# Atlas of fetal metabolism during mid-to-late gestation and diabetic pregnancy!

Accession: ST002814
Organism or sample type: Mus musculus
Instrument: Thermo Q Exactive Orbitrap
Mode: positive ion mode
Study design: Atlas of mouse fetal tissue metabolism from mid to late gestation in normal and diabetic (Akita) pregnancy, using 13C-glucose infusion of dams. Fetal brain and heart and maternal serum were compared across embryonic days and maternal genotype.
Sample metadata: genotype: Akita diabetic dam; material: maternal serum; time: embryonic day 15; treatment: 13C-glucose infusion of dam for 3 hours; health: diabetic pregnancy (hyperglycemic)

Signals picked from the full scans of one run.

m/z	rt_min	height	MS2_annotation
504.322	1.42	4.3e7
487.295	1.42	1.1e6
672.340	1.42	1.1e6
328.199	1.42	5.9e5
359.482	1.42	5.8e5
347.226	1.42	5.8e5
288.687	1.42	5.5e5
405.272	1.42	4.6e5
654.330	1.47	2.7e7
256.850	1.47	4.7e6
351.242	1.47	3.8e6
768.566	1.47	3.3e6
389.252	1.47	3.1e6
292.191	1.47	2.5e6
294.860	1.47	2.4e6
904.588	1.47	2.2e6
263.684	1.47	1.8e6
637.302	1.47	1.8e6
362.985	1.47	1.8e6
282.149	1.47	1.5e6
334.478	1.47	1.4e6
363.236	1.47	1.4e6
429.371	1.47	1.3e6
292.442	1.47	1.3e6
290.188	1.47	1.2e6
263.934	1.47	1.2e6
334.728	1.47	1.2e6
638.335	1.47	9.3e5
445.635	1.47	9.0e5
384.581	1.47	9.0e5
350.206	1.47	8.6e5
540.424	1.47	8.0e5
89.729	1.47	6.8e5
801.550	1.47	6.0e5
327.336	1.47	5.7e5
72.814	1.47	5.1e5
568.455	1.47	4.5e5
491.795	1.47	4.2e5
806.567	1.51	2.8e7	PC 38:6, C46H80NO8P [M+H]+
782.567	1.51	1.1e7
834.598	1.51	9.0e6
810.598	1.51	7.5e6	PC 38:4, C46H84NO8P [M+H]+
384.771	1.51	7.1e6
786.598	1.51	5.8e6
918.574	1.51	4.4e6
300.198	1.51	3.2e6
135.080	1.51	2.9e6
441.786	1.51	2.5e6
583.375	1.51	1.5e6
526.359	1.51	1.5e6
89.618	1.51	1.4e6
832.582	1.51	1.4e6
434.779	1.51	1.3e6
483.645	1.51	1.1e6
756.551	1.51	1.1e6
84.285	1.51	9.9e5
780.552	1.51	9.6e5
226.179	1.51	8.6e5
336.567	1.51	7.8e5
724.964	1.51	6.7e5
872.767	1.51	6.5e5
405.523	1.51	5.9e5
422.591	1.51	5.8e5
667.948	1.51	5.6e5
86.951	1.51	5.6e5
419.773	1.51	5.5e5
804.551	1.51	5.2e5
764.520	1.51	5.1e5
84.396	1.51	4.7e5
525.353	1.51	4.6e5
434.031	1.51	4.5e5
820.582	1.51	4.3e5
92.732	1.51	4.3e5
758.567	1.56	1.9e7	PC 34:2, C42H80NO8P [M+H]+
466.174	1.56	3.1e6
282.225	1.56	3.1e6
282.333	1.56	2.4e6
293.190	1.56	2.1e6
210.148	1.56	1.6e6
916.558	1.56	1.5e6
766.551	1.56	1.3e6
284.294	1.56	1.3e6
362.758	1.56	1.3e6
310.309	1.56	1.2e6
591.580	1.56	9.9e5
599.388	1.56	9.9e5
184.169	1.56	9.8e5
152.107	1.56	9.4e5
280.237	1.56	5.9e5
383.763	1.56	5.9e5
394.351	1.56	4.8e5
282.278	1.60	4.4e8
563.549	1.60	2.1e8
561.534	1.60	1.1e8
299.305	1.60	2.4e7	C18H39N2O+
170.117	1.60	2.0e7
559.518	1.60	1.8e7
188.128	1.60	1.2e7	C9H18NO3+
347.289	1.60	1.2e7
611.534	1.60	7.7e6
609.518	1.60	3.8e6
330.263	1.60	3.7e6
142.122	1.60	3.1e6
109.101	1.60	2.5e6
265.252	1.60	2.3e6
387.191	1.60	2.1e6
280.390	1.60	2.0e6
125.096	1.60	2.0e6
182.153	1.60	1.8e6
107.086	1.60	1.3e6
416.227	1.60	1.0e6
198.185	1.60	9.1e5
468.190	1.60	7.8e5
247.241	1.60	7.4e5
111.080	1.60	7.1e5
607.502	1.60	6.8e5
83.085	1.60	6.4e5
430.202	1.60	6.1e5
173.117	1.60	5.9e5
585.373	1.60	5.5e5
72.044	1.60	5.1e5
561.892	1.60	5.0e5
140.886	1.60	5.0e5
123.117	1.60	4.9e5
193.122	1.60	4.5e5
128.107	1.60	4.5e5
211.156	1.60	4.4e5
561.182	1.60	4.4e5
171.124	1.60	4.1e5
280.263	1.65	3.9e8
404.205	1.65	7.9e7	C22H30NO6+
297.289	1.65	3.8e7	C18H37N2O+
296.257	1.65	1.9e7
298.273	1.65	1.9e7
537.534	1.65	1.8e7	C34H69N2O2+
256.263	1.65	1.7e7	Palmitamide, C16H33NO [M+H]+
263.236	1.65	1.1e7	C18H31O+
243.182	1.65	6.9e6
153.091	1.65	5.6e6
535.518	1.65	4.8e6
295.273	1.65	2.1e6
245.226	1.65	2.1e6
267.122	1.65	1.6e6
485.357	1.65	1.3e6
345.274	1.65	1.2e6
563.690	1.65	1.0e6
577.529	1.65	1.0e6
557.503	1.65	9.8e5
261.221	1.65	9.3e5
156.138	1.65	9.3e5
357.237	1.65	9.3e5
282.342	1.65	8.9e5
282.299	1.65	8.9e5
70.569	1.65	8.7e5
595.539	1.65	8.0e5
70.065	1.65	7.9e5
627.529	1.65	7.5e5
300.289	1.65	7.1e5
320.255	1.65	6.8e5
511.518	1.65	6.5e5
334.250	1.65	6.2e5
874.782	1.65	5.7e5
210.185	1.65	5.6e5
684.444	1.65	5.5e5
561.674	1.65	5.3e5
666.435	1.65	5.3e5
399.249	1.65	5.2e5
196.169	1.65	5.1e5
403.990	1.65	4.8e5
308.294	1.65	4.8e5
93.070	1.65	4.6e5
315.299	1.65	4.5e5
575.512	1.65	4.5e5
224.200	1.65	4.1e5
279.158	1.65	4.0e5
278.247	1.69	4.5e7
387.179	1.69	2.2e7
294.242	1.69	6.3e6
420.200	1.69	5.3e6
283.117	1.69	5.2e6
403.174	1.69	3.3e6
312.252	1.69	3.2e6
228.231	1.69	2.2e6
316.211	1.69	2.1e6
310.237	1.69	2.1e6
509.502	1.69	2.0e6
282.400	1.69	1.8e6
270.242	1.69	1.4e6
579.544	1.69	1.4e6
171.101	1.69	1.4e6
280.383	1.69	1.3e6
328.247	1.69	1.2e6
280.276	1.69	1.0e6
119.048	1.69	1.0e6
563.194	1.69	7.6e5
121.064	1.69	7.2e5
282.409	1.69	6.0e5
418.185	1.69	5.8e5
507.487	1.69	5.3e5
105.069	1.69	4.5e5
